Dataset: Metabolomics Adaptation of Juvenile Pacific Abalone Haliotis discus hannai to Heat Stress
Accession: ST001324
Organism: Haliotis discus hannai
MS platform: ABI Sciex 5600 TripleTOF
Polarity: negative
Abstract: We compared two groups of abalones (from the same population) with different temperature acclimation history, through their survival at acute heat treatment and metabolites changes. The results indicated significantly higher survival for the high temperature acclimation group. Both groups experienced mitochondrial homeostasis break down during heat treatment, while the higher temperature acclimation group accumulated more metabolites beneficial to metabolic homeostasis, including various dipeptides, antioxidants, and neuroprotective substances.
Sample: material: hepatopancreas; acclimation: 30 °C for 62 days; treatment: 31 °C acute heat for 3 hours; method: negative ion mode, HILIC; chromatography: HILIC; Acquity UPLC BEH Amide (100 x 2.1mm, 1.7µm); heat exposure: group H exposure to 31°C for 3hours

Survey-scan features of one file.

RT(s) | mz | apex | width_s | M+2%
62 | 486.121 | 3.0e3 | 6 | -
62 | 391.133 | 2.7e3 | 4 | -
62 | 563.252 | 2.6e3 | 4 | -
62 | 331.091 | 2.5e3 | 8 | -
62 | 352.041 | 2.3e3 | 5 | -
62 | 316.101 | 2.3e3 | 4 | -
62 | 275.032 | 2.3e3 | 5 | -
62 | 129.062 | 3.2e6 | 5 | 1
62 | 101.065 | 3.1e4 | 6 | -
62 | 128.668 | 6.1e3 | 6 | -
62 | 356.205 | 5.8e3 | 7 | -
62 | 337.254 | 3.3e3 | 5 | -
62 | 423.273 | 3.2e3 | 6 | -
62 | 277.017 | 2.5e3 | 8 | -
62 | 368.121 | 2.4e3 | 3 | -
63 | 311.201 | 2.2e5 | 5 | 3
63 | 295.053 | 4.4e4 | 5 | -
63 | 228.044 | 2.4e4 | 11 | -
63 | 299.070 | 2.1e4 | 5 | -
63 | 267.209 | 1.4e4 | 5 | -
63 | 195.024 | 1.3e4 | 6 | -
63 | 358.218 | 1.2e4 | 7 | -
63 | 290.119 | 4.6e3 | 10 | -
63 | 309.219 | 4.6e3 | 5 | -
63 | 376.236 | 4.3e3 | 10 | -
63 | 226.998 | 3.7e3 | 8 | -
63 | 294.061 | 3.0e3 | 7 | -
63 | 391.245 | 3.0e3 | 5 | -
63 | 419.228 | 2.9e3 | 3 | -
63 | 125.935 | 2.6e3 | 8 | -
63 | 361.076 | 2.4e3 | 7 | -
63 | 115.081 | 2.2e3 | 6 | -
63 | 214.044 | 2.1e3 | 5 | -
63 | 327.302 | 2.1e3 | 4 | -
64 | 242.060 | 2.0e5 | 11 | -
64 | 177.041 | 2.4e4 | 7 | -
64 | 319.243 | 1.5e4 | 6 | -
64 | 150.030 | 1.5e4 | 6 | -
64 | 280.079 | 1.4e4 | 6 | -
64 | 358.220 | 1.2e4 | 4 | -
64 | 353.249 | 9.0e3 | 7 | -
64 | 296.201 | 5.7e3 | 7 | -
64 | 337.051 | 5.6e3 | 6 | -
64 | 241.084 | 4.6e3 | 7 | -
64 | 315.211 | 3.9e3 | 17 | -
64 | 291.211 | 3.8e3 | 12 | -
64 | 376.231 | 3.1e3 | 6 | -
64 | 317.228 | 9.6e3 | 8 | -
64 | 238.014 | 5.7e3 | 7 | -
64 | 260.108 | 5.6e3 | 5 | -
64 | 301.231 | 4.7e3 | 5 | -
64 | 663.352 | 4.2e3 | 7 | -
64 | 664.356 | 3.6e3 | 6 | -
64 | 171.146 | 3.5e3 | 4 | -
64 | 153.062 | 2.8e3 | 9 | -
64 | 333.058 | 2.4e3 | 5 | -
64 | 185.090 | 2.3e3 | 7 | -
65 | 210.018 | 5.4e4 | 5 | 7
65 | 100.016 | 1.3e4 | 12 | -
65 | 317.028 | 1.3e4 | 13 | -
65 | 317.226 | 1.1e4 | 7 | -
65 | 155.078 | 5.1e3 | 6 | -
65 | 332.132 | 5.0e3 | 5 | -
65 | 325.081 | 5.0e3 | 4 | -
65 | 518.863 | 4.9e3 | 7 | -
65 | 344.077 | 4.1e3 | 9 | -
65 | 522.285 | 3.3e3 | 8 | -
65 | 289.120 | 3.2e3 | 10 | -
65 | 363.212 | 3.1e3 | 5 | -
65 | 178.061 | 3.0e3 | 7 | -
65 | 387.165 | 2.8e3 | 8 | -
65 | 306.115 | 2.5e3 | 13 | -
66 | 243.056 | 6.6e4 | 9 | 6
66 | 222.091 | 1.3e4 | 14 | -
66 | 269.224 | 5.8e3 | 9 | -
66 | 248.092 | 5.5e3 | 13 | -
66 | 220.075 | 4.9e3 | 10 | -
66 | 377.191 | 4.7e3 | 8 | -
66 | 449.290 | 4.2e3 | 5 | -
66 | 364.233 | 3.8e3 | 6 | -
66 | 263.001 | 3.0e3 | 18 | -
66 | 261.149 | 2.6e3 | 15 | -
66 | 504.226 | 2.4e3 | 4 | -
66 | 396.008 | 2.4e3 | 5 | -
66 | 285.193 | 2.2e3 | 8 | -
66 | 199.143 | 9.2e3 | 12 | -
66 | 369.047 | 5.9e3 | 7 | -
66 | 211.144 | 4.2e3 | 6 | -
66 | 470.870 | 2.8e3 | 7 | -
66 | 419.197 | 2.5e3 | 4 | -
66 | 408.332 | 2.2e3 | 8 | -
67 | 173.028 | 5.8e5 | 8 | 1
67 | 208.057 | 1.6e4 | 5 | -
67 | 155.017 | 4.5e3 | 4 | -
67 | 282.044 | 3.6e3 | 3 | -
67 | 97.992 | 3.2e3 | 6 | -
67 | 102.024 | 2.9e3 | 9 | -
67 | 472.870 | 2.6e3 | 8 | -
68 | 113.004 | 5.0e4 | 8 | -
68 | 171.110 | 7.1e3 | 6 | -
68 | 343.038 | 6.8e3 | 9 | -
68 | 385.149 | 3.0e3 | 7 | -
68 | 389.193 | 2.6e3 | 8 | -
68 | 596.280 | 2.4e3 | 11 | -
68 | 495.253 | 2.3e3 | 5 | -
69 | 329.035 | 1.8e4 | 9 | 8
69 | 234.054 | 9.0e3 | 13 | -
69 | 161.053 | 5.1e3 | 7 | -
69 | 466.104 | 4.3e3 | 11 | -
69 | 421.243 | 1.9e4 | 7 | 35
69 | 448.263 | 1.2e4 | 7 | -
69 | 385.265 | 9.5e3 | 8 | -
69 | 342.192 | 6.0e3 | 7 | -
69 | 707.319 | 5.2e3 | 6 | -
69 | 555.265 | 5.1e3 | 10 | -
69 | 350.218 | 3.0e3 | 13 | -
69 | 629.274 | 2.6e3 | 11 | -
69 | 488.277 | 2.5e3 | 7 | -
69 | 247.015 | 2.2e3 | 11 | -
70 | 533.283 | 3.5e5 | 7 | 6
70 | 1067.574 | 6.2e4 | 6 | 26
70 | 335.238 | 2.4e4 | 11 | -
70 | 569.261 | 1.5e4 | 9 | 35
70 | 532.273 | 1.3e4 | 7 | -
70 | 197.022 | 6.0e3 | 6 | -
70 | 270.023 | 4.9e3 | 7 | -
70 | 487.273 | 4.2e3 | 6 | -
70 | 509.253 | 4.1e3 | 6 | -
70 | 683.314 | 2.5e3 | 6 | -
70 | 550.287 | 2.4e3 | 6 | -
71 | 344.202 | 9.8e3 | 7 | 12
71 | 337.134 | 7.8e3 | 6 | -
71 | 1089.557 | 6.2e3 | 7 | 31
71 | 1121.549 | 3.6e3 | 8 | 34
71 | 618.261 | 3.5e3 | 11 | -
71 | 679.257 | 3.2e3 | 4 | -
71 | 99.014 | 3.9e5 | 13 | -
71 | 703.293 | 4.2e3 | 11 | -
71 | 201.122 | 2.3e3 | 6 | -
72 | 147.019 | 3.7e5 | 13 | 4
72 | 314.156 | 6.5e3 | 7 | -
72 | 213.160 | 3.4e3 | 13 | -
73 | 587.259 | 6.3e4 | 12 | -
73 | 285.138 | 8.9e3 | 6 | -
73 | 682.330 | 8.9e3 | 3 | -
73 | 769.541 | 5.4e3 | 8 | 12
74 | 316.170 | 5.9e4 | 6 | 3
74 | 207.060 | 1.0e4 | 5 | -
74 | 624.288 | 5.5e3 | 7 | -
74 | 768.531 | 3.8e3 | 8 | -
74 | 500.296 | 4.6e3 | 6 | -
74 | 215.175 | 4.3e3 | 6 | -
74 | 244.183 | 4.3e3 | 8 | -
